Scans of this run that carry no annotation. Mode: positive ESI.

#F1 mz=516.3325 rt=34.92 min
85.0710|0.332; 90.1170|0.081; 119.0421|1.000; 123.0121|0.107; 127.1001|0.115; 135.0301|0.109; 141.8260|0.082; 153.1070|0.092; 202.9720|0.098; 207.1581|0.098; 327.3340|0.468; 337.3050|0.107; 354.9760|0.149; 355.2850|0.876; 415.2680|0.089; 445.7830|0.106; 460.5201|0.121; 498.3660|0.118.

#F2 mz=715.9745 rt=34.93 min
356.7730|0.389; 384.8091|0.945; 399.8530|0.337; 400.8290|0.208; 425.7530|0.136; 426.7791|1.000; 440.7411|0.116; 441.8080|0.383; 468.9260|0.776; 483.8900|0.410; 511.0170|0.958; 514.8311|0.494; 542.9530|0.418; 563.9180|0.122; 564.8680|0.224; 579.0350|0.708; 591.8940|0.221; 606.0161|0.582.

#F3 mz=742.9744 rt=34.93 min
184.0240|0.213; 355.7690|0.076; 411.7141|0.372; 425.8730|0.110; 426.3440|0.079; 426.7610|0.241; 440.8070|0.090; 453.8210|0.419; 467.8450|0.097; 468.8840|0.323; 482.8500|0.200; 495.7950|0.556; 510.8401|0.806; 524.9950|0.162; 538.0090|1.000; 577.9771|0.208; 618.8630|0.093; 619.8201|0.773.

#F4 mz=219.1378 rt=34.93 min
55.0130|0.037; 56.0521|0.039; 58.9451|0.042; 83.0440|0.059; 84.1060|0.034; 100.0411|1.000; 101.0981|0.021; 111.0390|0.058; 112.0771|0.067; 129.1660|0.030; 155.0670|0.029; 155.9980|0.150; 162.0210|0.023; 173.1330|0.028; 174.1550|0.066.

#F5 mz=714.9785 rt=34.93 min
355.7810|0.380; 382.7010|0.131; 383.7201|0.813; 399.8560|0.193; 424.7940|0.259; 425.7850|1.000; 440.8221|0.375; 467.8470|0.844; 471.7401|0.142; 482.8120|0.333; 509.8890|0.920; 513.7930|0.500; 520.8320|0.138; 541.8911|0.367; 563.8600|0.217; 577.9300|0.731; 591.0290|0.283; 605.0391|0.595.

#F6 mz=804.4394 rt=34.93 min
86.0790|0.138; 146.8940|0.223; 184.0690|0.249; 223.0650|0.033; 298.9750|0.061; 313.2690|0.068; 354.9601|0.178; 427.1800|0.253; 427.5080|0.171; 495.2070|0.097; 495.5440|0.038; 551.3411|0.125; 599.5420|0.097; 607.4991|0.094; 621.5390|1.000; 622.2631|0.053; 663.5920|0.065; 745.5790|0.495.

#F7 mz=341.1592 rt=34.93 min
55.0140|0.102; 56.9441|0.167; 68.9801|0.040; 70.9980|0.106; 73.0571|0.595; 74.9211|0.059; 81.0131|0.073; 91.0240|1.000; 93.0010|0.047; 95.0790|0.082; 97.0170|0.050; 99.1060|0.875; 109.1380|0.062; 123.1500|0.058; 165.0701|0.038; 225.0960|0.041; 285.1021|0.038; 324.9791|0.342.

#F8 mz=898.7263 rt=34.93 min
86.0690|0.036; 104.0850|0.034; 125.0291|0.047; 184.0641|1.000; 185.0430|0.175; 186.0170|0.121; 485.3350|0.022; 603.6050|0.036; 682.7040|0.020; 717.7151|0.048; 841.6000|0.065; 882.6440|0.023.

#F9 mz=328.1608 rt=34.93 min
57.0390|0.074; 73.0360|0.102; 83.0680|0.049; 85.0040|0.050; 90.9020|0.090; 95.0431|0.047; 99.1010|0.242; 111.1121|0.051; 153.9650|0.093; 221.0300|0.709; 225.0780|0.364; 226.9480|0.045; 229.1270|0.049; 233.0771|0.041; 233.9440|0.055; 239.0610|1.000; 252.1210|0.043; 310.1060|0.050.

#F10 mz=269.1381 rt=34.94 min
54.9730|0.213; 55.8981|0.087; 56.9610|0.436; 68.9710|0.061; 70.9921|0.366; 81.0220|0.089; 82.9960|0.135; 94.8761|0.076; 99.0900|1.000; 100.0490|0.439; 143.0911|0.075; 158.0951|0.254; 169.1110|0.099; 196.1150|0.077; 197.0571|0.060; 200.1431|0.071; 228.1320|0.154; 252.1660|0.080.

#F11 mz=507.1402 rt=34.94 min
73.9520|0.061; 104.1180|0.135; 122.9260|1.000; 123.9940|0.288; 174.9771|0.048; 184.0290|0.094; 326.1410|0.049; 352.8970|0.062; 353.9610|0.134; 367.6651|0.077; 381.7170|0.698; 411.1540|0.109; 412.2430|0.168; 423.3860|0.062; 423.8450|0.218; 465.7231|0.166; 490.3271|0.200; 491.1880|0.046.

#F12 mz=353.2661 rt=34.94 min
56.9581|0.898; 59.0441|0.316; 69.0400|0.548; 71.0551|0.554; 83.0631|0.525; 85.0350|0.278; 95.0020|0.448; 99.0480|1.000; 99.9770|0.319; 109.0640|0.275; 111.1480|0.566; 135.0330|0.274; 163.1050|0.272; 223.0880|0.282; 225.0241|0.252; 233.0020|0.686; 292.9700|0.257; 335.2951|0.366.

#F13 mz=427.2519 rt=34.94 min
57.0201|0.086; 71.0340|0.137; 81.0210|0.029; 97.1191|0.027; 121.1261|0.118; 139.1201|0.287; 149.0681|0.027; 157.1261|0.025; 167.1600|0.021; 185.1060|0.304; 203.0831|1.000.

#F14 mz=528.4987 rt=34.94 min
86.1110|0.062; 103.0470|0.060; 104.1090|0.851; 125.0120|0.029; 184.0280|1.000; 258.1730|0.036; 346.3030|0.049; 479.6960|0.023; 511.3690|0.216.

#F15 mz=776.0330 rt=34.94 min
384.8390|0.512; 399.7680|0.195; 400.8130|0.204; 426.7820|0.561; 441.7801|0.299; 468.9240|0.576; 483.6820|0.151; 484.0390|0.195; 495.9150|0.151; 510.9160|1.000; 514.8060|0.591; 526.9470|0.161; 542.9400|0.591; 552.9321|0.237; 578.9821|0.563; 591.9431|0.210; 606.0190|0.455; 715.9551|0.566.

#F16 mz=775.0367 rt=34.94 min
314.3190|0.391; 315.3260|0.681; 355.7891|0.152; 383.7030|0.422; 425.7730|0.449; 440.8580|0.219; 467.8911|0.548; 482.9011|0.352; 509.8900|1.000; 513.9321|0.643; 525.8610|0.179; 541.9330|0.616; 552.0300|0.228; 563.8540|0.134; 577.9830|0.524; 591.0270|0.245; 604.9800|0.473; 715.0200|0.755.

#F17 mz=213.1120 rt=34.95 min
54.9410|0.540; 57.0801|0.537; 68.9930|1.000; 81.0301|0.239; 83.0710|0.369; 95.1200|0.186; 97.1050|0.301; 99.0680|0.384; 109.0260|0.236; 111.0121|0.165; 121.1190|0.170; 126.0171|0.427; 126.9090|0.165; 137.0770|0.162; 141.0240|0.526; 156.9911|0.370; 171.0771|0.176; 195.0340|0.186.

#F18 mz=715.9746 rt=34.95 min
357.6830|0.194; 384.7920|0.365; 385.6810|0.582; 426.7450|0.398; 427.6650|0.806; 441.7540|0.169; 442.7410|0.256; 468.9131|0.155; 469.8321|0.560; 484.9840|0.256; 510.8260|0.160; 511.9630|1.000; 515.9030|0.441; 543.8920|0.379; 564.9401|0.172; 580.0060|0.706; 593.0261|0.248; 607.0600|0.500.

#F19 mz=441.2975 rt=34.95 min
56.9400|0.027; 71.0491|0.034; 81.0381|0.038; 97.0720|0.042; 99.0061|1.000; 123.0950|0.041; 139.1850|0.026; 153.0621|0.055; 159.0160|0.106; 181.1720|0.059; 203.0331|0.026; 247.2570|0.037; 315.2380|0.063; 352.1840|0.321; 381.2851|0.188; 383.8980|0.031; 384.4371|0.026; 385.2380|0.039.

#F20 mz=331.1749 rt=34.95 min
54.9781|0.079; 56.9410|0.146; 68.9980|0.065; 72.9871|0.068; 81.0930|0.051; 83.0530|0.043; 90.9990|0.058; 92.0140|0.073; 99.0001|1.000; 108.0431|0.108; 117.0950|0.089; 121.0950|0.065; 123.0640|0.047; 174.9710|0.039; 224.0131|0.041; 229.0090|0.081; 271.0370|0.088; 313.2840|0.078.

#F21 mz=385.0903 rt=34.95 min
73.0780|0.137; 90.9891|0.125; 99.0581|0.108; 102.1060|0.060; 123.1311|0.033; 149.0150|0.151; 166.9830|0.175; 202.1411|0.025; 221.0320|0.369; 225.1120|1.000; 227.0450|0.144; 238.9770|0.490; 281.0820|0.055; 295.0310|0.161; 299.0970|0.210; 313.1120|0.027; 356.7530|0.748.

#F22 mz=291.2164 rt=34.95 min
56.9160|0.421; 81.0950|0.102; 83.0560|0.168; 84.9690|0.165; 95.0800|0.217; 105.0331|0.158; 109.0381|0.257; 121.0940|1.000; 123.0290|0.260; 149.1310|0.181; 191.1331|0.108; 197.0871|0.247; 203.1220|0.150; 217.2410|0.126; 221.2290|0.099; 230.9820|0.196; 245.1870|0.102; 273.1860|0.213.

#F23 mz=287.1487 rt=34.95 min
56.9930|0.318; 62.9120|0.337; 68.9880|0.779; 99.0710|1.000; 107.1420|0.296; 111.1271|0.948; 122.9460|0.363; 125.1410|0.318; 135.0691|0.415; 147.1031|0.412; 161.1580|0.512; 162.9940|0.437; 175.0630|0.345; 199.0660|0.283; 227.0991|0.311; 231.2321|0.312; 269.1570|0.650; 271.1010|0.324.

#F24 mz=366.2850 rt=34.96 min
56.9570|1.000; 58.9621|0.291; 69.0480|0.393; 71.0410|0.267; 88.0270|0.529; 94.9581|0.440; 97.1260|0.498; 99.1241|0.228; 101.1100|0.698; 107.0381|0.321; 111.0570|0.254; 115.0621|0.244; 135.1180|0.193; 156.9821|0.191; 289.2411|0.214; 306.3420|0.312; 310.2981|0.185; 331.1790|0.441.

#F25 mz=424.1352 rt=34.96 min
57.0730|0.058; 89.0350|0.097; 99.0510|1.000; 105.1320|0.050; 133.1421|0.167; 136.9810|0.040; 202.1540|0.055; 239.1221|0.040; 294.2220|0.054; 353.7770|0.515; 356.0500|0.051; 356.6561|0.065; 360.2520|0.039; 368.0490|0.073; 370.3630|0.038; 381.7690|0.204; 406.2200|0.056; 407.1941|0.050.

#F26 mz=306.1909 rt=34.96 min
55.0201|0.059; 69.0681|0.057; 71.0321|0.061; 72.9740|0.189; 81.0351|0.083; 99.0650|1.000; 112.9400|0.082; 125.0360|0.059; 150.0040|0.051; 165.0480|0.057; 175.9731|0.057; 217.9801|0.077; 232.2311|0.045; 243.0520|0.050; 260.0011|0.042; 264.1260|0.074; 271.2231|0.079; 288.1981|0.060.

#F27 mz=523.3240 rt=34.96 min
56.9151|0.359; 69.0431|0.159; 71.0030|0.391; 81.0070|0.342; 83.0440|0.230; 85.0840|0.335; 97.0500|0.176; 104.0851|0.814; 105.0910|0.238; 109.1261|0.367; 122.9730|0.280; 184.1220|1.000; 185.0681|0.429; 211.1341|0.227; 238.9581|0.101; 463.3881|0.344; 505.3701|0.488; 505.7491|0.121.

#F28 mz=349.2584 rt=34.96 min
56.9770|0.342; 67.0430|0.112; 69.0270|0.097; 83.0381|0.109; 99.0730|0.143; 100.0010|0.158; 107.1030|0.192; 109.0770|0.139; 137.1420|0.108; 147.0630|1.000; 149.0461|0.388; 163.0111|0.145; 181.0020|0.121; 193.1040|0.125; 212.9631|0.159; 229.0371|0.249; 293.2160|0.096; 331.2740|0.154.

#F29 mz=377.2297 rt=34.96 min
56.9190|0.235; 72.9061|0.167; 84.9931|0.339; 100.0030|0.241; 102.1230|0.970; 105.0640|0.558; 120.8961|0.156; 134.9811|0.319; 153.0850|0.246; 179.0980|0.308; 185.0331|0.240; 222.9890|0.163; 232.0310|0.155; 259.1861|0.303; 273.9531|0.180; 318.2800|0.222; 336.2830|1.000; 360.1710|0.183.

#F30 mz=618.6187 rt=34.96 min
250.1860|0.150; 252.1930|0.076; 264.2600|1.000; 358.7280|0.120; 386.6920|0.415; 401.4130|0.075; 401.8940|0.125; 402.8310|0.092; 425.8150|0.070; 428.8140|0.214; 443.8170|0.117; 470.8210|0.241; 471.3330|0.055; 485.8360|0.065; 512.8311|0.161; 537.0450|0.085; 554.9711|0.133; 600.7160|0.052.

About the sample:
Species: Homo sapiens
Acquired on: Orbitrap Eclipse
Study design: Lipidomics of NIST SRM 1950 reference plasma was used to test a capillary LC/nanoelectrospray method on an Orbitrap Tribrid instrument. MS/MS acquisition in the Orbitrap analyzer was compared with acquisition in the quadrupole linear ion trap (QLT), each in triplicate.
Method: MS/MS in quadrupole linear ion trap
Material: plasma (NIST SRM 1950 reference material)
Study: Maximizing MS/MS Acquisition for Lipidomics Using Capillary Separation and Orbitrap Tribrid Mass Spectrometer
